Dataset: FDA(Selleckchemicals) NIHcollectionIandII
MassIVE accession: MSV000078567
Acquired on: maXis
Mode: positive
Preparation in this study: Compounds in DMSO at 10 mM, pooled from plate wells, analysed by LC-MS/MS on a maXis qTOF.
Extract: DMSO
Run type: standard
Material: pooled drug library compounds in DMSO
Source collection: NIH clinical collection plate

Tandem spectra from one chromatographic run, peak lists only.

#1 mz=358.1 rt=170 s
65.1 = 3 | 79.1 = 5 | 83.8 = 3 | 95.0 = 3 |
98.1 = 4 | 99.1 = 3 | 106.0 = 3 | 110.0 = 3 |
110.1 = 6 | 110.8 = 3 | 111.1 = 3 | 128.1 = 3 |
133.0 = 3 | 138.7 = 3 | 139.4 = 4 | 142.1 = 3 |
145.6 = 3 | 149.0 = 3 | 151.7 = 3 | 152.0 = 3 |
189.5 = 3 | 210.9 = 3 | 214.0 = 74 | 215.0 = 12 |
215.3 = 3 | 216.0 = 5 | 226.8 = 3 | 231.0 = 3 |
236.3 = 3 | 271.1 = 3 | 297.1 = 3 | 318.9 = 3 |
340.1 = 4 | 342.4 = 3 | 358.1 = 100 | 358.2 = 4

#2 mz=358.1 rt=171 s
98.1 = 2 | 99.1 = 3 | 110.1 = 3 | 112.1 = 2 |
124.4 = 4 | 128.1 = 3 | 134.0 = 5 | 148.6 = 3 |
160.8 = 2 | 164.5 = 3 | 167.0 = 3 | 167.0 = 2 |
171.0 = 3 | 186.1 = 3 | 199.1 = 3 | 213.9 = 2 |
214.0 = 41 | 215.0 = 6 | 216.0 = 3 | 289.6 = 3 |
294.1 = 3 | 295.1 = 2 | 297.1 = 3 | 339.9 = 3 |
340.1 = 3 | 341.1 = 5 | 347.5 = 3 | 355.2 = 3 |
356.2 = 2 | 358.1 = 3 | 358.1 = 100 | 358.2 = 2 |
358.3 = 3

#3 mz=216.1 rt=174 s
73.5 = 3 | 151.9 = 4 | 158.1 = 4 | 183.5 = 3 |
191.5 = 4 | 194.1 = 3 | 198.6 = 4 | 202.9 = 3 |
206.0 = 3 | 212.0 = 3 | 214.3 = 3 | 216.0 = 8 |
216.1 = 100

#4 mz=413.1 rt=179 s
131.0 = 4 | 151.0 = 4 | 162.9 = 3 | 164.1 = 4 |
166.0 = 4 | 219.0 = 4 | 229.1 = 2 | 230.1 = 3 |
238.0 = 4 | 296.1 = 4 | 302.1 = 4 | 347.1 = 4 |
384.8 = 5 | 410.1 = 3 | 411.1 = 3 | 411.2 = 3 |
413.1 = 100 | 413.3 = 3

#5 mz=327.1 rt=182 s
75.9 = 2 | 88.2 = 3 | 105.1 = 2 | 106.1 = 2 |
108.2 = 3 | 122.1 = 2 | 123.2 = 2 | 145.6 = 2 |
161.0 = 2 | 179.0 = 2 | 216.0 = 2 | 224.6 = 2 |
227.0 = 3 | 230.1 = 2 | 230.9 = 2 | 234.1 = 4 |
235.1 = 4 | 252.0 = 3 | 257.1 = 4 | 274.1 = 3 |
280.1 = 10 | 282.1 = 4 | 283.1 = 6 | 286.3 = 3 |
291.2 = 2 | 297.0 = 2 | 298.1 = 35 | 299.1 = 7 |
300.1 = 11 | 301.1 = 5 | 308.6 = 3 | 310.1 = 30 |
311.1 = 10 | 312.1 = 7 | 313.1 = 5 | 327.1 = 100

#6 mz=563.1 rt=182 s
51.1 = 6 | 116.0 = 6 | 152.1 = 6 | 156.0 = 7 |
172.0 = 6 | 187.0 = 6 | 200.0 = 6 | 213.1 = 9 |
227.0 = 8 | 232.0 = 17 | 233.0 = 7 | 234.0 = 7 |
241.1 = 7 | 251.1 = 8 | 251.9 = 6 | 259.1 = 7 |
277.0 = 6 | 293.0 = 6 | 302.1 = 6 | 313.1 = 13 |
315.1 = 8 | 340.1 = 6 | 347.1 = 11 | 362.1 = 6 |
367.2 = 6 | 385.9 = 6 | 394.3 = 6 | 420.1 = 7 |
421.1 = 8 | 428.1 = 8 | 520.0 = 9 | 530.1 = 6 |
542.1 = 7 | 560.7 = 7 | 561.5 = 7 | 563.1 = 100

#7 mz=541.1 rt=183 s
102.0 = 10 | 144.1 = 9 | 148.0 = 21 | 156.0 = 7 |
161.1 = 10 | 176.0 = 12 | 189.1 = 8 | 190.1 = 10 |
234.1 = 13 | 254.1 = 8 | 272.1 = 11 | 286.1 = 89 |
286.3 = 7 | 287.1 = 15 | 318.1 = 12 | 320.1 = 9 |
325.1 = 9 | 332.1 = 7 | 346.1 = 14 | 348.1 = 35 |
364.1 = 100 | 365.1 = 10 | 366.1 = 24 | 367.1 = 8 |
379.1 = 7 | 398.1 = 10 | 489.4 = 7 | 493.0 = 7 |
495.1 = 17 | 496.1 = 8 | 497.1 = 8 | 513.1 = 11 |
523.1 = 9 | 524.1 = 9 | 539.1 = 11 | 541.1 = 86

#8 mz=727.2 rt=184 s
102.0 = 26 | 155.5 = 16 | 161.1 = 47 | 197.1 = 16 |
200.1 = 22 | 205.1 = 16 | 215.0 = 17 | 233.1 = 16 |
234.1 = 29 | 256.1 = 17 | 256.1 = 16 | 258.1 = 19 |
272.1 = 29 | 286.1 = 100 | 287.1 = 24 | 288.1 = 19 |
290.1 = 15 | 302.1 = 17 | 312.1 = 20 | 318.1 = 42 |
319.1 = 16 | 336.1 = 17 | 346.1 = 23 | 348.1 = 21 |
364.1 = 66 | 365.1 = 27 | 467.1 = 26 | 513.1 = 34 |
556.9 = 17 | 664.2 = 17 | 694.9 = 17 | 707.2 = 26 |
709.2 = 37 | 711.2 = 33 | 725.6 = 17 | 727.2 = 34

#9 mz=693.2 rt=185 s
146.1 = 7 | 156.0 = 16 | 167.0 = 6 | 185.0 = 7 |
215.1 = 8 | 279.1 = 8 | 287.1 = 7 | 302.1 = 13 |
303.1 = 5 | 304.1 = 7 | 321.1 = 6 | 331.1 = 12 |
346.1 = 8 | 347.1 = 12 | 348.1 = 100 | 349.1 = 22 |
349.2 = 6 | 350.1 = 5 | 350.1 = 9 | 366.1 = 8 |
412.9 = 7 | 416.1 = 7 | 440.1 = 6 | 541.8 = 8 |
555.6 = 8 | 691.2 = 7 | 693.2 = 6

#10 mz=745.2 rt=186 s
102.0 = 7 | 148.0 = 7 | 161.1 = 5 | 172.0 = 5 |
187.0 = 8 | 189.1 = 7 | 201.0 = 6 | 215.0 = 40 |
217.1 = 5 | 234.1 = 7 | 258.1 = 5 | 284.1 = 5 |
285.1 = 10 | 286.1 = 32 | 289.1 = 5 | 318.1 = 8 |
320.1 = 5 | 347.1 = 5 | 348.1 = 5 | 349.1 = 6 |
362.1 = 19 | 363.1 = 5 | 364.1 = 27 | 366.1 = 7 |
420.1 = 8 | 512.1 = 7 | 578.1 = 6 | 681.2 = 10 |
709.2 = 5 | 711.2 = 6 | 725.2 = 4 | 726.2 = 6 |
727.2 = 100 | 728.2 = 37 | 729.2 = 15 | 730.2 = 5

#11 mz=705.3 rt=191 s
61.6 = 5 | 112.5 = 7 | 138.3 = 9 | 190.0 = 34 |
191.0 = 7 | 192.0 = 19 | 193.0 = 7 | 218.0 = 68 |
219.0 = 6 | 220.0 = 32 | 227.0 = 6 | 265.0 = 6 |
286.6 = 6 | 322.2 = 10 | 338.0 = 5 | 356.1 = 4 |
358.1 = 5 | 384.1 = 100 | 385.1 = 24 | 386.1 = 55 |
387.1 = 7 | 435.9 = 6 | 445.9 = 7 | 470.9 = 6 |
538.6 = 7 | 598.9 = 6 | 600.0 = 6 | 603.5 = 5 |
622.0 = 6 | 669.6 = 6 | 703.2 = 6 | 705.3 = 68

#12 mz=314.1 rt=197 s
74.4 = 3 | 105.1 = 3 | 121.2 = 3 | 123.0 = 5 |
128.8 = 3 | 143.1 = 2 | 186.0 = 3 | 195.0 = 2 |
201.0 = 3 | 212.1 = 2 | 212.2 = 3 | 218.0 = 3 |
226.1 = 3 | 230.9 = 2 | 254.1 = 3 | 257.7 = 2 |
259.2 = 2 | 275.9 = 3 | 281.3 = 2 | 282.1 = 61 |
283.1 = 14 | 284.1 = 2 | 287.1 = 2 | 292.5 = 2 |
293.6 = 3 | 312.2 = 2 | 314.1 = 100

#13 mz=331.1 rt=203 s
102.9 = 8 | 108.0 = 6 | 160.1 = 6 | 175.0 = 6 |
211.2 = 8 | 290.1 = 5 | 296.1 = 6 | 297.1 = 7 |
300.1 = 11 | 311.1 = 6 | 312.1 = 7 | 313.1 = 6 |
329.1 = 8 | 331.1 = 100 | 331.2 = 5

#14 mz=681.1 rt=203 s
121.5 = 5 | 168.0 = 9 | 177.1 = 4 | 183.0 = 5 |
185.0 = 4 | 186.0 = 4 | 218.0 = 4 | 267.0 = 5 |
267.1 = 5 | 274.1 = 4 | 302.0 = 7 | 303.0 = 4 |
304.0 = 7 | 311.1 = 4 | 331.0 = 5 | 360.0 = 4 |
375.2 = 4 | 375.3 = 5 | 386.2 = 6 | 389.0 = 74 |
390.0 = 17 | 391.0 = 69 | 392.0 = 11 | 393.0 = 20 |
393.1 = 6 | 399.0 = 26 | 400.0 = 13 | 401.0 = 13 |
402.0 = 7 | 403.0 = 8 | 407.8 = 4 | 572.3 = 6 |
677.9 = 4 | 679.1 = 100 | 680.8 = 4 | 681.1 = 99

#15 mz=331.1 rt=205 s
160.9 = 4 | 182.8 = 3 | 247.4 = 6 | 258.0 = 4 |
275.6 = 4 | 290.0 = 4 | 291.0 = 3 | 300.1 = 4 |
311.1 = 4 | 312.1 = 4 | 329.1 = 5 | 329.2 = 4 |
329.3 = 3 | 331.1 = 100 | 331.2 = 11

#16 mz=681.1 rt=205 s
124.2 = 4 | 184.0 = 4 | 255.0 = 5 | 263.1 = 5 |
274.0 = 5 | 286.0 = 5 | 302.0 = 10 | 304.0 = 4 |
330.0 = 5 | 331.1 = 5 | 341.1 = 4 | 389.0 = 54 |
390.0 = 14 | 391.0 = 47 | 392.0 = 12 | 392.1 = 5 |
392.4 = 5 | 393.0 = 11 | 395.2 = 4 | 399.0 = 20 |
399.2 = 4 | 400.0 = 6 | 401.0 = 28 | 402.0 = 5 |
403.0 = 10 | 412.0 = 4 | 527.2 = 4 | 556.5 = 4 |
581.8 = 4 | 613.0 = 4 | 631.1 = 4 | 640.8 = 4 |
672.7 = 4 | 679.1 = 79 | 680.7 = 6 | 681.1 = 100

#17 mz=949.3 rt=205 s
331.1 = 100 | 331.7 = 7 | 332.1 = 36 | 333.1 = 58 |
333.1 = 8 | 334.1 = 10 | 345.8 = 7 | 349.1 = 7 |
575.0 = 8 | 637.8 = 7 | 639.2 = 27 | 640.2 = 13 |
641.1 = 17 | 641.3 = 6 | 642.2 = 5 | 642.2 = 8 |
642.3 = 9 | 643.2 = 9 | 777.6 = 8 | 809.2 = 8 |
882.3 = 7

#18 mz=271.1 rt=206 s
82.8 = 7 | 104.0 = 4 | 104.0 = 4 | 109.1 = 6 |
122.9 = 5 | 140.0 = 7 | 141.0 = 6 | 142.0 = 4 |
149.1 = 5 | 155.1 = 4 | 165.0 = 9 | 167.0 = 5 |
168.0 = 4 | 189.1 = 6 | 191.1 = 7 | 193.1 = 4 |
195.1 = 4 | 208.1 = 12 | 209.1 = 5 | 210.1 = 4 |
212.0 = 6 | 216.0 = 4 | 219.1 = 5 | 224.2 = 6 |
226.0 = 4 | 227.0 = 4 | 228.2 = 4 | 235.2 = 5 |
236.1 = 5 | 242.1 = 6 | 245.1 = 5 | 251.4 = 5 |
271.1 = 100 | 271.4 = 4

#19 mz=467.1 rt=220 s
258.1 = 5 | 276.1 = 5 | 412.5 = 6 | 424.0 = 6 |
431.7 = 6 | 442.6 = 6 | 447.3 = 7 | 467.0 = 7 |
467.1 = 100 | 467.4 = 4

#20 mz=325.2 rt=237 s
183.9 = 3 | 186.0 = 2 | 220.1 = 2 | 268.3 = 2 |
276.1 = 3 | 281.2 = 3 | 282.1 = 3 | 294.9 = 2 |
296.6 = 3 | 322.8 = 2 | 323.2 = 5 | 325.2 = 3 |
325.2 = 100 | 325.3 = 2 | 325.5 = 2

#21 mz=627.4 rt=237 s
325.2 = 100 | 326.2 = 15 | 327.2 = 2 | 343.2 = 17 |
344.2 = 5 | 627.4 = 8

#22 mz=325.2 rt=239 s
59.7 = 1 | 61.2 = 1 | 99.4 = 1 | 154.0 = 1 |
234.4 = 2 | 255.2 = 1 | 260.1 = 1 | 261.5 = 1 |
285.3 = 1 | 292.4 = 1 | 299.7 = 1 | 308.2 = 1 |
321.3 = 1 | 322.3 = 1 | 325.1 = 1 | 325.1 = 1 |
325.2 = 100 | 325.3 = 1 | 325.4 = 1 | 325.4 = 1

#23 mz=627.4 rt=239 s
325.2 = 100 | 326.2 = 21 | 327.2 = 3 | 343.2 = 21 |
344.2 = 6 | 627.4 = 9

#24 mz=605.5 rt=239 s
109.1 = 2 | 110.1 = 2 | 129.1 = 2 | 136.4 = 2 |
151.1 = 2 | 159.1 = 2 | 174.1 = 2 | 177.1 = 2 |
177.2 = 4 | 187.1 = 2 | 189.2 = 3 | 191.8 = 2 |
225.2 = 2 | 227.2 = 2 | 228.2 = 3 | 229.2 = 2 |
231.8 = 2 | 245.2 = 2 | 267.2 = 3 | 268.2 = 3 |
273.8 = 2 | 283.5 = 2 | 285.2 = 11 | 286.2 = 3 |
287.2 = 2 | 297.8 = 2 | 298.3 = 2 | 301.2 = 2 |
301.8 = 2 | 303.2 = 100 | 303.4 = 2 | 304.2 = 18 |
305.2 = 6 | 307.9 = 2 | 452.2 = 2 | 535.6 = 2

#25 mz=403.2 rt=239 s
100.1 = 13 | 101.0 = 22 | 109.1 = 8 | 268.2 = 8 |
280.1 = 6 | 285.7 = 7 | 290.0 = 8 | 296.8 = 7 |
303.2 = 10 | 323.6 = 7 | 324.1 = 7 | 325.2 = 7 |
325.2 = 100 | 325.3 = 6 | 326.2 = 30 | 327.2 = 8 |
341.8 = 7 | 343.2 = 8 | 343.2 = 35 | 344.2 = 7 |
356.6 = 7 | 359.8 = 6 | 366.2 = 7 | 393.2 = 7 |
402.9 = 7 | 403.2 = 6 | 403.3 = 7

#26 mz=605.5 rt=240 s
134.0 = 6 | 139.1 = 4 | 146.7 = 7 | 149.1 = 5 |
164.2 = 5 | 203.2 = 5 | 211.1 = 4 | 227.2 = 6 |
243.2 = 4 | 245.2 = 10 | 267.2 = 4 | 275.1 = 5 |
275.1 = 6 | 284.2 = 4 | 285.2 = 9 | 286.2 = 6 |
301.3 = 5 | 303.2 = 100 | 303.3 = 4 | 304.2 = 30 |
305.2 = 10 | 325.2 = 7 | 343.2 = 6 | 362.8 = 4 |
369.0 = 5 | 421.8 = 5 | 453.2 = 6

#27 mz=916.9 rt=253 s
153.9 = 12 | 162.0 = 19 | 163.0 = 16 | 173.0 = 12 |
191.0 = 13 | 191.0 = 19 | 194.0 = 13 | 196.0 = 23 |
221.0 = 11 | 314.9 = 19 | 316.9 = 18 | 317.9 = 13 |
318.9 = 30 | 320.9 = 20 | 323.9 = 19 | 338.9 = 22 |
346.9 = 18 | 349.9 = 12 | 489.9 = 43 | 490.9 = 14 |
491.9 = 100 | 492.9 = 28 | 493.9 = 48 | 507.9 = 36 |
509.9 = 42 | 510.9 = 19 | 511.9 = 40 | 538.0 = 13 |
564.0 = 15 | 602.9 = 17 | 605.0 = 23 | 658.8 = 11 |
665.9 = 12 | 724.9 = 19 | 726.9 = 13 | 916.9 = 18

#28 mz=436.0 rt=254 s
112.8 = 2 | 144.6 = 2 | 150.5 = 2 | 161.0 = 6 |
162.0 = 3 | 163.0 = 4 | 164.9 = 2 | 168.0 = 3 |
179.0 = 2 | 184.2 = 1 | 187.0 = 2 | 190.0 = 2 |
198.1 = 2 | 201.0 = 1 | 210.5 = 2 | 211.1 = 2 |
229.0 = 2 | 231.0 = 1 | 234.0 = 6 | 235.0 = 2 |
236.0 = 21 | 237.0 = 6 | 270.6 = 2 | 271.0 = 2 |
273.0 = 3 | 274.0 = 2 | 304.1 = 3 | 337.3 = 1 |
362.3 = 2 | 395.8 = 2 | 432.0 = 3 | 433.0 = 56 |
433.8 = 2 | 433.9 = 2 | 434.0 = 100 | 436.0 = 9

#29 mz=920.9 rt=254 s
134.8 = 10 | 162.0 = 11 | 172.0 = 14 | 174.0 = 13 |
191.0 = 11 | 202.0 = 9 | 289.9 = 17 | 291.9 = 11 |
314.9 = 15 | 316.9 = 13 | 320.9 = 12 | 331.9 = 12 |
341.0 = 11 | 341.9 = 10 | 346.9 = 13 | 348.9 = 16 |
412.0 = 11 | 489.9 = 37 | 490.9 = 11 | 491.9 = 87 |
492.9 = 14 | 493.9 = 66 | 495.9 = 10 | 507.9 = 18 |
509.9 = 31 | 510.9 = 16 | 511.9 = 25 | 513.9 = 15 |
573.0 = 13 | 603.0 = 16 | 604.9 = 19 | 606.9 = 11 |
916.9 = 11 | 917.9 = 19 | 918.9 = 45 | 920.9 = 100

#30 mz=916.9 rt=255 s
162.0 = 38 | 165.0 = 12 | 172.0 = 24 | 173.0 = 12 |
194.0 = 18 | 289.9 = 13 | 314.9 = 19 | 316.0 = 14 |
316.9 = 16 | 318.9 = 20 | 321.9 = 27 | 323.9 = 14 |
339.0 = 31 | 346.9 = 47 | 348.9 = 34 | 349.9 = 14 |
380.0 = 11 | 489.9 = 59 | 490.9 = 31 | 491.9 = 100 |
492.9 = 14 | 493.9 = 36 | 495.9 = 13 | 507.9 = 30 |
509.9 = 66 | 511.9 = 33 | 570.9 = 19 | 573.0 = 24 |
602.9 = 15 | 603.9 = 12 | 604.9 = 30 | 606.0 = 11 |
606.9 = 31 | 726.9 = 12 | 757.9 = 11 | 916.9 = 43
